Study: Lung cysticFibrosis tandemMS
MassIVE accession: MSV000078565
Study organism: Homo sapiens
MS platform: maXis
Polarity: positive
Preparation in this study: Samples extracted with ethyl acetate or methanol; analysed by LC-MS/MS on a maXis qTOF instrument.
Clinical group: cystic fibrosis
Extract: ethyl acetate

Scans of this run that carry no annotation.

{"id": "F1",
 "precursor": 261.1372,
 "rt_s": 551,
 "mz": [131.0016,217.1496,208.1396,199.1301,199.1010,125.1383,119.1123,97.1041,137.1349,259.0816,185.8325,226.1513,229.1711,243.0828,235.9061,149.0096],
 "intensity": [100,93,81,77,53,49,46,45,42,39,38,38,36,33,29,28]}

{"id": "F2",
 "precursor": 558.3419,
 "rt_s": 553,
 "mz": [284.2947,275.0372,158.9741,160.9725,277.0386,285.2974,378.2831,276.0417,161.9750,163.9729,504.7155,556.3271,129.0695,378.8007,109.1027,247.1506,109.8480,197.9713,333.2148,359.2535,128.0595,266.2756],
 "intensity": [100,79,34,30,24,20,16,10,10,9,8,8,7,7,7,7,7,7,7,7,7,6]}

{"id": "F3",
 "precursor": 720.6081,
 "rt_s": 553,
 "mz": [184.0717,124.9997,185.0801,578.4180,323.2167,549.4877,133.0880,130.1278,313.2638,189.0464,295.1946,327.2315,592.4354,282.2780,717.4209,506.3520,381.2888,226.1721,654.4312,579.7825,515.8701,679.4987],
 "intensity": [100,15,15,12,11,11,10,10,10,9,9,9,9,9,8,8,8,8,8,7,7,7]}

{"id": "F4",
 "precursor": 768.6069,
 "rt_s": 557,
 "mz": [184.0728,195.0015,764.5944,146.9818,601.5250,766.5150,313.2695,459.2410,765.5994,563.5341,433.2534,596.9576,627.5231,426.8315,588.9351,425.3325,766.5737,551.8635,108.0828,185.0794,507.2622,613.3972],
 "intensity": [100,28,18,15,14,13,12,12,10,10,9,9,8,8,8,8,8,8,7,7,7,7]}

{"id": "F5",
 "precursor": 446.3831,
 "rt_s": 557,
 "mz": [381.2968,382.2963,425.3034,262.1177,172.0308,109.0376,378.3361,180.9650,378.0923,415.3835,275.1701,273.1672,317.1965,421.4635,443.8203,406.2502,237.1911,352.2588,366.9187,381.3450,243.1385,302.2054],
 "intensity": [100,81,55,48,47,46,44,43,42,42,39,38,38,38,38,38,37,37,37,37,36,35]}

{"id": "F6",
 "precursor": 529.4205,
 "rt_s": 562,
 "mz": [352.2847,165.0957,342.6685,527.4109,289.1514,413.1763,439.3174,419.8351,256.0620,177.1144,310.8855,429.2510,277.0443,342.3114,327.2227,526.2820,357.2310,480.1917,327.1556,326.9649,463.3394,481.3869],
 "intensity": [100,98,97,97,90,90,90,87,86,83,83,79,76,73,70,70,68,65,63,60,60,60]}

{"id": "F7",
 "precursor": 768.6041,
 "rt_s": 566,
 "mz": [184.0735,766.5269,766.5706,433.2330,195.0006,459.2579,766.5865,226.9525,314.2740,219.1336,589.3596,97.0981,313.2681,723.1340,765.5710,764.6104,462.2912,478.3454,155.0016,361.2776,185.0748,562.5187],
 "intensity": [100,16,14,12,11,11,10,10,10,9,9,9,9,9,9,9,9,9,8,8,8,8]}

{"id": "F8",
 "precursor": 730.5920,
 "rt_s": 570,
 "mz": [184.0728,727.4484,339.2846,728.4626,392.2812,185.0749,730.5847,393.3094,381.2943,430.9228,586.5284,146.9838,109.1028,364.0323,592.9445,124.9715,383.3255,619.5175,200.1524,368.3228,584.2612,236.9065],
 "intensity": [100,25,15,12,12,9,9,8,7,7,7,7,7,6,6,6,6,6,6,6,6,6]}

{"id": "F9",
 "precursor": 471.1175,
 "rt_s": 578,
 "mz": [172.1142,116.0511,469.2907,265.9623,469.3776,244.7604,467.4125,468.5573,173.1180,208.0792,373.7256,426.2802,118.0679,204.0893,441.2671,468.2990,367.9062,410.4068,336.9200,174.1168,347.0912,415.1927],
 "intensity": [100,85,58,41,39,30,29,29,29,29,28,27,26,26,26,26,25,25,24,23,23,23]}

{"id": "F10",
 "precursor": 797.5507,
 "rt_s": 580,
 "mz": [339.2870,184.0745,459.2457,340.2899,794.5883,795.5027,195.0019,737.5521,226.9449,461.2827,400.6719,138.9794,795.6094,782.5521,313.2760,788.6188,120.9677,266.2474,789.6153,215.2401,319.0847,441.4935],
 "intensity": [100,75,49,33,32,21,16,14,12,12,12,12,12,11,11,11,11,11,11,10,10,10]}

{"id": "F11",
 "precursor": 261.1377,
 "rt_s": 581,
 "mz": [259.0759,259.1920,217.2502,238.8767,208.1413,187.0551,171.0644,259.1151,187.0034,243.0334],
 "intensity": [100,76,68,67,64,56,55,53,45,43]}

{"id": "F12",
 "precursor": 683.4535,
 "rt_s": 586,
 "mz": [602.7036,621.3620,681.4653,557.1866,315.1774,613.3342,427.3726,681.3998,573.4445,378.9062,202.8017,432.8668,615.4893,250.1819,662.4785,184.0687,253.1835,413.1171,462.4550,259.8943,346.2070,504.9850],
 "intensity": [100,97,84,75,74,74,71,71,70,68,67,65,65,64,64,62,62,62,62,61,61,61]}

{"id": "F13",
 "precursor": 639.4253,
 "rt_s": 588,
 "mz": [362.9217,285.2415,546.2193,515.3881,577.4058,637.2529,469.3690,162.0252,177.1124,569.3073,637.3506,261.1660,345.0827,637.4045,255.2327,312.8506,352.7941,312.2914,603.3926,248.8432,637.7754,448.2841],
 "intensity": [100,58,56,52,49,49,48,46,46,46,45,44,44,44,43,42,42,40,40,38,38,37]}

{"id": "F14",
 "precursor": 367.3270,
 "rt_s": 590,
 "mz": [365.3015,365.1252,315.0008,183.2087,131.0033,326.2014,336.1747,135.0117,248.2440,175.1479,271.9362,327.1989,365.1722,236.2398,318.1974,133.0975,158.9628,332.1270,175.9414,165.1627,264.2648,273.8490],
 "intensity": [100,38,32,32,25,24,24,24,23,22,22,21,21,19,19,19,19,19,19,18,18,18]}

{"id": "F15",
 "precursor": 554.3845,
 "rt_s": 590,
 "mz": [552.3500,551.3532,333.2120,173.0767,358.2709,551.2617,372.0940,551.8898,485.1937,543.3679,535.4711,552.5657,331.2103,543.9988,548.7935,385.2293,317.2470,452.7050,467.1923,437.9522,434.4785,507.2900],
 "intensity": [100,84,45,40,38,38,36,36,35,34,34,33,32,32,32,32,31,31,30,29,29,29]}

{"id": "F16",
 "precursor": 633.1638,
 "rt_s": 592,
 "mz": [373.0985,248.8588,371.1007,209.0238,372.1031,286.0584,362.9261,374.0884,149.0196,267.9940,268.9948,226.9507,288.9156,614.3644,320.2555,357.0706,158.9631,282.0483,338.2389,430.8967,222.1099,132.1009],
 "intensity": [100,78,78,74,66,63,63,59,58,58,58,57,57,57,55,55,52,52,52,52,51,49]}

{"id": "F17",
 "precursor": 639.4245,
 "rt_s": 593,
 "mz": [637.1611,636.1483,435.2995,568.3527,385.2368,637.3606,372.1090,175.0030,622.5969,636.4286,362.9287,360.9643,580.5262,619.4259,199.0900,275.0485,280.9530,413.2380,435.7895,514.2454,607.8766,243.9399],
 "intensity": [100,81,45,45,43,43,41,40,40,39,38,34,34,34,34,34,34,33,33,33,32,31]}

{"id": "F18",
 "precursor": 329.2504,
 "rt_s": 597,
 "mz": [286.2826,285.2857,326.3721,243.8652,202.1898,281.2630,304.2914,327.3735,213.0072,220.1510,327.3361,267.2775,267.8860,286.3440,327.1360],
 "intensity": [100,74,50,46,42,40,40,40,35,35,33,30,30,28,28]}

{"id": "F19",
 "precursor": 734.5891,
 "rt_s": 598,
 "mz": [184.0744,732.5530,339.2940,367.3424,392.2818,185.0792,314.2699,172.1120,479.3778,728.5756,183.8338,186.0768,626.2309,731.6030,729.5264,340.2907,182.0014,136.1235,163.0116,95.0876,365.1531,465.2096],
 "intensity": [100,24,13,12,12,11,9,9,9,9,9,8,8,8,8,7,7,7,7,7,7,7]}

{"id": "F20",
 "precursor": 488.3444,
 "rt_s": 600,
 "mz": [485.2898,477.8436,485.1164,485.7940,486.2920,317.1900,377.2347,471.9711,351.6959,477.3463,478.3374,351.2025,486.2368,165.0910,301.2177,314.2418,254.1370,415.3073,204.1438,446.2555,485.3572,421.2029],
 "intensity": [100,44,43,40,34,30,30,27,26,25,25,24,23,22,22,22,22,22,21,21,21,21]}

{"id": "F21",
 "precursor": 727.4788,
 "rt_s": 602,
 "mz": [339.2909,158.1336,385.2058,265.1549,455.2780,686.4673,423.3045,725.6095,312.3378,392.2954,706.4605,146.9792,172.9118,561.3079,660.7896,654.9824,276.2080,313.2725,506.3941,294.3187,507.3452,104.9496],
 "intensity": [100,72,70,62,60,53,52,51,50,50,50,50,50,50,50,49,48,48,48,47,47,46]}

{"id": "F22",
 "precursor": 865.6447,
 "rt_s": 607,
 "mz": [146.9814,184.0706,751.5398,226.9530,698.5238,628.5430,629.5260,862.6656,784.6812,641.6136,791.7358,481.9338,795.6047,834.6170,847.5588,861.6481,863.5980,456.1908,530.8077,573.4961,806.1147,503.8181],
 "intensity": [100,84,82,75,65,58,58,55,54,51,51,49,48,48,48,47,47,46,46,46,46,45]}

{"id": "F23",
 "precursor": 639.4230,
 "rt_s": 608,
 "mz": [121.1009,186.1501,438.1725,573.2294,100.0254,591.3084,274.2209,617.9243,569.1829,637.8849,367.2204,390.8606,498.9179,637.3444,242.9186,282.2884,311.2915,299.1425,283.2655,571.2162,156.0787,503.1128],
 "intensity": [100,94,94,88,83,82,78,78,76,76,72,71,69,69,68,68,68,67,65,65,62,62]}

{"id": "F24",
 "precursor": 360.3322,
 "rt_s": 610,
 "mz": [360.3268,226.9504,298.9567,110.1005,232.0687,358.2064,158.9626,124.0835,163.0725,243.0458,267.2629,342.3048,165.0142,328.0998,138.1691,358.3043,239.2888,305.1633,357.8563,137.1281,351.1475,249.2635],
 "intensity": [100,11,10,10,8,8,8,8,8,7,7,7,7,7,7,7,7,6,6,6,6,6]}

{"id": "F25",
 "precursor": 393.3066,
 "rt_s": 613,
 "mz": [149.0226,150.0316,167.0351,299.1601,283.1987,289.2471,352.2822,323.0637,326.0493,184.0714,243.1454,357.7476,112.1160,307.0816,106.1228,113.1316,391.7072,391.1944,263.1857,374.1616,123.9418,109.0968],
 "intensity": [100,37,32,28,27,26,25,24,23,23,23,23,22,22,21,21,21,20,19,18,18,17]}

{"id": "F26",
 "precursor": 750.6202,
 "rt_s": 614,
 "mz": [413.2654,414.2698,184.0733,301.1393,415.2704,360.3207,747.5916,302.1422,189.0107],
 "intensity": [100,23,11,10,6,5,3,2,2]}

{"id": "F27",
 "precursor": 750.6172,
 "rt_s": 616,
 "mz": [413.2630,414.2668,184.0739,339.2852,185.0722,301.1384,313.2714,415.2766,747.6048,340.2942,747.5629,247.1413,360.3237,448.8854,365.1375,531.1006,314.2661,184.9872,417.2714,640.5703,111.1362,151.9528],
 "intensity": [100,44,39,21,21,14,11,10,10,10,10,9,8,7,7,7,7,7,7,6,6,6]}

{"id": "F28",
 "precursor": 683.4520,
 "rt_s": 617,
 "mz": [643.2820,644.2881,387.1680,493.4447,476.8285,681.5546,618.4089,95.0856,467.4564,681.3529,666.8476,383.2399,254.2828,220.1275,311.2229,357.3032,663.2664,350.2309,551.8636,563.3596,341.0159,193.8557],
 "intensity": [100,43,29,28,27,26,25,25,25,25,24,23,23,22,22,22,22,22,21,21,21,20]}

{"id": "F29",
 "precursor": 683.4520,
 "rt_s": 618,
 "mz": [681.4266,429.0939,679.4667,643.2823,179.1647,644.2873,681.6741,216.9247,229.0779,226.9569,597.3176,283.2586,430.2129,440.1945,277.1740,459.2084,481.8944,648.3741,440.9545,463.3232,465.2266,235.1155],
 "intensity": [100,78,75,71,63,63,59,54,52,48,48,47,47,47,45,44,42,42,40,40,40,39]}

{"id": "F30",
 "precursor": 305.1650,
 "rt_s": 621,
 "mz": [149.0558,183.0712,206.9648,190.0410,303.0988,177.0195,303.1335,303.3102,285.0327,275.0419],
 "intensity": [100,85,84,82,76,74,74,66,64,60]}

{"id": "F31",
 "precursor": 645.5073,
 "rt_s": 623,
 "mz": [643.4306,643.3569,643.5278,311.1769,551.4518,158.9649,397.3889,631.3835,311.2226,641.9354,164.1462,264.2674,408.2818,431.1124,376.8902,579.9837,306.9170,515.3143,641.4163,304.1662,441.1504,470.9422],
 "intensity": [100,86,76,74,67,66,64,63,60,60,59,59,59,59,58,56,55,55,55,54,54,52]}

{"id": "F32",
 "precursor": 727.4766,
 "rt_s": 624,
 "mz": [184.0716,339.2861,724.5221,589.5555,725.5332,724.4779,196.1030,369.2206,369.8822,436.2668,139.8226,282.2915,725.4362,686.4401,428.3206,498.9042,723.4929,184.8925,724.4030,712.5801,725.1475,293.2734],
 "intensity": [100,96,85,69,53,50,48,48,48,48,47,47,47,45,45,45,45,44,43,41,41,40]}

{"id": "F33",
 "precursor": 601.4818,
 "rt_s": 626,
 "mz": [412.9427,427.2387,485.2458,261.9926,294.9353,323.3280,584.8916,430.9111,527.2294,535.3140,226.9523,599.3221,227.1908,258.9038,531.3763,584.5356,363.1561,598.4512,190.9774,451.1270,586.4949,598.5389],
 "intensity": [100,84,84,78,78,75,75,74,74,71,70,70,68,68,68,68,64,64,62,59,59,59]}

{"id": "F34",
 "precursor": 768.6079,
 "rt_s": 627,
 "mz": [184.0717,226.9506,185.0747,195.0017,339.2872,433.2346,765.4974,146.9806,766.5496,255.9384,709.5126,679.0330,459.2447,727.9850,247.2167,261.1399,458.7227,563.5324,135.1156,495.2541,186.0768,564.5551],
 "intensity": [100,24,17,15,8,8,8,7,7,7,7,6,6,6,6,6,6,6,6,6,6,6]}

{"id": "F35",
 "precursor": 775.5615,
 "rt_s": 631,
 "mz": [339.2867,184.0743,771.4854,772.6245,773.4829,340.2958,772.4943,773.4184,341.2913,773.6015,705.9160,420.9092,95.0896,183.1736,459.2814,265.9687,442.8538,124.8471,216.9250,459.8999,639.0668,134.0471],
 "intensity": [100,69,27,23,22,21,20,13,13,12,12,11,10,10,10,10,9,9,9,9,9,9]}

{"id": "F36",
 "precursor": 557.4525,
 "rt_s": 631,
 "mz": [555.3001,352.8953,555.3828,501.1881,424.9318,283.1689,490.1591,433.2607,143.9823,270.1450,487.8098,257.1372,553.9985,299.8629,527.3176,184.0798,256.2351,362.9296,233.0432,282.2791,501.4153,537.4625],
 "intensity": [100,97,80,69,65,59,59,53,52,52,52,51,51,50,50,49,49,49,48,48,47,47]}

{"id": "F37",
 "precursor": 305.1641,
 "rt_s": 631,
 "mz": [303.1042,303.1304,113.0605,149.0246,216.8960,105.9796,218.2606,232.1512,181.1332,245.0729,96.1149,278.8367,239.1725,180.0451,300.9663,197.9692,275.0359,189.0253],
 "intensity": [100,77,66,64,55,54,54,54,51,51,49,47,45,44,44,43,41,38]}

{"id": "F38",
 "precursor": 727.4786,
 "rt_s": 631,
 "mz": [701.9688,313.2638,132.0851,184.0712,589.5527,365.1296,668.3299,339.2861,723.5238,472.9019,309.0900,311.2624,245.0729,592.8639,686.4267,725.5152,392.2969,590.5893,296.1844,226.9516,340.2952,447.2909],
 "intensity": [100,97,96,87,87,80,80,78,76,73,72,72,70,70,70,70,69,69,68,66,66,66]}

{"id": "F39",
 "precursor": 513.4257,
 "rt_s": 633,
 "mz": [511.3521,287.8648,465.3988,511.3931,304.9203,454.7009,472.1227,126.9926,306.8828,474.9801,352.3045,135.0001,469.2868,148.9054,217.1037,352.9022,474.2563,510.4487,383.2286,511.2805,295.1064,372.0018],
 "intensity": [100,58,56,52,51,50,47,46,46,46,46,44,44,43,43,42,41,40,39,38,38,38]}

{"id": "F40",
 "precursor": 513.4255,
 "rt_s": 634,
 "mz": [511.2685,226.9468,475.2440,251.8899,222.1629,485.3069,347.0880,221.1410,325.1513,511.3627,242.1223,469.2043,335.2738,454.7724,410.4034,300.7273,445.3603,510.8443,347.1362,381.3032,427.1933,407.3500],
 "intensity": [100,63,63,62,60,59,57,56,56,56,54,53,52,52,51,49,47,47,46,46,46,45]}

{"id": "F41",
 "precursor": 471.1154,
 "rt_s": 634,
 "mz": [469.3860,427.2771,265.9609,172.1138,469.2878,385.6661,416.1466,325.2266,116.0533,468.7863,316.1489,195.0514,223.2763,109.9002,166.0277,201.9550,467.8564,469.0836,426.1987,315.1451,150.8879,210.0789],
 "intensity": [100,13,12,10,8,6,6,6,6,6,6,6,6,5,5,5,5,5,5,5,5,5]}

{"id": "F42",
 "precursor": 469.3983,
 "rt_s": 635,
 "mz": [172.1142,427.3195,158.9678,395.1600,467.2305,341.8856,382.8470,118.0509,265.9621,365.1990,409.4229,232.8788,408.1179,433.3593,466.2231,175.0127,427.7903,467.3210,224.1128,427.2719,144.0775,173.1185],
 "intensity": [100,66,65,62,62,61,61,56,55,53,53,50,50,50,49,47,47,47,44,44,43,43]}

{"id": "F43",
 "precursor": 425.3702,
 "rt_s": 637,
 "mz": [184.0764,423.2289,423.1931,253.0309,359.1299,377.6631,309.2637,423.3322,212.0934,315.8516,346.1839,365.1906,164.9808,363.0002,179.1166,366.3397,163.1104,158.9599,239.1500,242.1066,361.1641,385.2317],
 "intensity": [100,88,63,62,58,57,52,49,48,46,45,45,44,44,42,40,39,38,38,38,38,38]}

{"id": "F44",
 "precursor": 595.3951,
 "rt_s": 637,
 "mz": [525.2840,526.2836,257.0118,165.1163,166.0225,109.1006,570.9968,310.9173,593.3900,456.7640,215.0795,593.3074,179.1805,311.3209,341.1091,434.8880,477.3364,200.0988,320.8603,129.9848,174.1589,409.2754],
 "intensity": [100,66,62,59,57,55,55,54,51,50,48,48,46,45,45,45,45,44,44,43,43,43]}

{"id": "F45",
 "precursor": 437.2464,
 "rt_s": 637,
 "mz": [265.9616,254.8666,402.2581,353.9412,222.1450,355.4287,293.9346,210.2056,355.7401,184.8870,166.0609,166.0917,274.8336,323.2238,368.3034,399.1835,435.3819,435.3238,155.0685,288.8033,339.3000,435.2283],
 "intensity": [100,98,96,94,91,89,87,85,85,83,79,79,79,77,75,75,75,74,66,66,66,66]}

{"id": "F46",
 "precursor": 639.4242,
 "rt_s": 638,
 "mz": [226.9475,361.2697,637.3793,569.3090,310.3104,637.4891,260.8661,636.4310,636.9341,239.9812,239.2329,111.0396,433.0681,106.9480,474.1551,607.3602,531.5356,570.3381,283.2680,428.5011,362.9164,572.1187],
 "intensity": [100,85,85,76,75,67,65,65,65,64,62,61,61,58,58,58,57,57,56,56,55,55]}

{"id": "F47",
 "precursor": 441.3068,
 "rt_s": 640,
 "mz": [439.2359,439.3380,438.2179,398.2386,308.8864,371.2307,410.2627,410.3674,438.2470,158.9677,137.0931,339.1679,315.1561,318.1119,381.3378,397.9886,265.9555,210.1136,272.0574,267.3134,311.2968,251.1234],
 "intensity": [100,62,40,37,36,35,34,34,34,32,32,32,31,31,31,31,30,30,30,29,29,28]}

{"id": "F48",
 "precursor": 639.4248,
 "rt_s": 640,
 "mz": [636.4567,364.3576,525.1621,235.1583,553.2903,311.3003,472.1840,184.0658,200.9584,226.9541,637.4846,501.3473,463.7989,561.5244,573.3702,279.0388,397.1872,578.5338,595.1415,426.1949,552.3501,568.9795],
 "intensity": [100,77,77,73,73,66,64,60,60,60,58,55,54,54,54,53,52,52,52,51,51,51]}

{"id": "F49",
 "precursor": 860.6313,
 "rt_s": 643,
 "mz": [441.3000,442.3040,443.2976,789.4556,184.0734,858.6601,141.9792,441.0268,857.5802,794.5118,579.3538,318.1766,444.3505,146.9801,285.1309,440.0204,170.9998,605.5259,457.6635,586.9109,164.0934,313.8300],
 "intensity": [100,31,13,11,11,10,10,9,9,8,8,8,8,7,7,7,7,7,7,7,7,7]}

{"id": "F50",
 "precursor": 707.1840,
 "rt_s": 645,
 "mz": [430.0944,446.1078,184.0742,371.1015,447.1223,227.0442,300.0588,372.0972,623.1039,147.0636,266.9926,621.0842,641.5101,235.9005,362.0351,384.9560,439.2022,207.0302,281.9345,357.0728,358.0659,455.3418],
 "intensity": [100,96,69,68,65,65,55,55,54,48,48,46,46,45,45,44,44,43,43,42,42,42]}

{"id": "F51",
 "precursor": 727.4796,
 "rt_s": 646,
 "mz": [725.1378,184.0712,724.1460,657.3784,723.5070,255.9320,309.1766,121.0680,301.2175,189.0220,339.2841,725.3654,205.1569,137.1443,705.4713,441.2921,259.1215,421.0435,309.2011,340.2833,436.1715,545.4514],
 "intensity": [100,86,72,52,39,37,34,33,33,32,32,31,31,29,29,28,28,28,27,27,27,27]}

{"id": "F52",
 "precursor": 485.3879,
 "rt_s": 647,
 "mz": [442.3027,326.2840,441.2950,482.2637,268.3039,308.2885,226.9508,483.2747,468.3495,336.3711,483.3622,395.2305,265.9637,311.2648,466.4329,175.0133,140.1050,222.8365,382.3677,129.9849,150.1288,327.3036],
 "intensity": [100,87,74,44,39,35,33,31,30,27,26,25,23,22,22,22,21,21,21,20,20,20]}

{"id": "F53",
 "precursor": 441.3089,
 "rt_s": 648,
 "mz": [438.2353,439.2866,439.6599,357.1855,351.1023,399.2432,359.0349,438.1636,429.5030,439.3450,182.2320,374.0914,223.1187,439.2528,331.1770,265.9616,284.0088,170.9991,283.1244,337.1632,122.0682,186.0901],
 "intensity": [100,41,38,32,31,31,29,29,28,28,28,28,27,27,26,26,26,25,25,25,24,24]}

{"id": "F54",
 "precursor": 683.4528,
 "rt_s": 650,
 "mz": [614.3397,331.1664,256.2025,281.1096,672.0827,418.9966,681.4411,480.2449,234.9050,551.3450,142.0570,221.0819,265.9684,270.9721,328.3123,283.2585,306.1649,443.7077,624.3948,282.2516,383.9221,617.4395],
 "intensity": [100,65,55,54,54,51,50,49,46,46,45,45,43,43,43,42,41,41,40,39,39,39]}

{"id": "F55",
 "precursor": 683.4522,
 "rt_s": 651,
 "mz": [681.4120,226.9553,309.1342,613.3298,125.0537,405.9936,597.3072,599.5654,259.1180,158.9725,336.9148,441.3175,266.9683,217.1326,333.2257,662.9992,264.1639,217.1032,400.9862,536.6766,641.1593,546.8409],
 "intensity": [100,88,86,86,80,80,80,77,70,68,67,67,65,64,64,64,62,61,61,61,61,59]}

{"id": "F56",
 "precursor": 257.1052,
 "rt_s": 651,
 "mz": [165.1981,133.0911,233.0575,137.0952,167.0829,177.1093,239.1546,126.9698,255.1588,189.9858,162.9910],
 "intensity": [100,94,91,82,76,73,73,66,63,61,52]}

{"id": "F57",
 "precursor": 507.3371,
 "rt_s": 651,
 "mz": [504.3356,442.2916,293.1812,437.2376,441.2883,265.9622,296.9850,315.1636,505.1431,505.8245,276.1479,294.1631,257.1011,243.1695,185.0764,304.9717,233.1517,176.1442,187.0902,177.1569,259.2301,221.9759],
 "intensity": [100,87,78,77,71,59,59,55,54,53,52,52,51,50,48,48,45,44,44,43,43,42]}

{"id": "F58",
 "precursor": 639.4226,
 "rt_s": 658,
 "mz": [569.3121,637.3927,619.6219,637.3474,513.2578,267.1866,327.2176,553.2957,220.1305,147.1142,225.0697,234.0339,590.3365,623.0139,439.1351,125.0561,268.0165,342.9973,546.3813,603.9001,637.1073,320.8679],
 "intensity": [100,71,64,63,63,57,57,53,52,51,51,51,50,50,50,49,49,49,49,49,48,47]}

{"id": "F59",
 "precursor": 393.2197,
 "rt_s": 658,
 "mz": [381.6643,391.2042,99.0251,238.0963,337.3574,167.0420,346.1696,154.1830,197.1522,251.0477,287.0719,311.0827,191.0929,199.9387,172.0416,349.0629,226.9451,242.9311,391.1557,390.1962],
 "intensity": [100,100,90,85,82,79,79,76,72,72,72,70,68,65,62,61,58,58,55,52]}

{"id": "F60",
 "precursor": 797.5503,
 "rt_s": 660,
 "mz": [184.0739,339.2881,459.2484,120.9648,794.6027,460.2471,194.9992,146.9819,361.2693,441.3008,795.6104,793.4839,580.5270,362.9217,627.5369,529.2880,795.4700,793.4960,173.1422,441.2351,438.2091,306.2108],
 "intensity": [100,79,49,36,33,28,25,22,20,20,19,17,14,14,13,13,12,12,12,12,11,11]}

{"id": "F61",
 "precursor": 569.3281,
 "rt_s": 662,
 "mz": [362.9272,264.2560,430.9142,226.9507,294.9425,227.9623,526.0197,548.5294,445.1970,313.2129,526.2570,341.2493,155.0415,158.9601,549.5436,567.4188,304.9584,432.9161,562.3498,501.2138,148.1198,155.0787],
 "intensity": [100,39,36,31,28,24,24,22,21,21,20,19,18,18,18,18,18,18,18,17,16,16]}

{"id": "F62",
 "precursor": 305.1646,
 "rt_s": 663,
 "mz": [303.1047,128.0685,244.1230,229.8824,275.0369,194.0883,175.9199,141.8128],
 "intensity": [100,69,59,56,53,51,50,49]}

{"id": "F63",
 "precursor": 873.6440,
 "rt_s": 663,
 "mz": [441.2954,455.3126,456.3177,442.3034,627.5283,809.8690,265.9540,184.0737,226.9530,741.8723,146.9797,444.2859,810.5964,811.6875,132.9871,871.5363,811.5983,751.5273,671.6387,370.8584,395.9744,457.2731],
 "intensity": [100,94,33,31,20,16,15,14,14,13,12,12,12,12,12,12,11,11,10,10,10,10]}
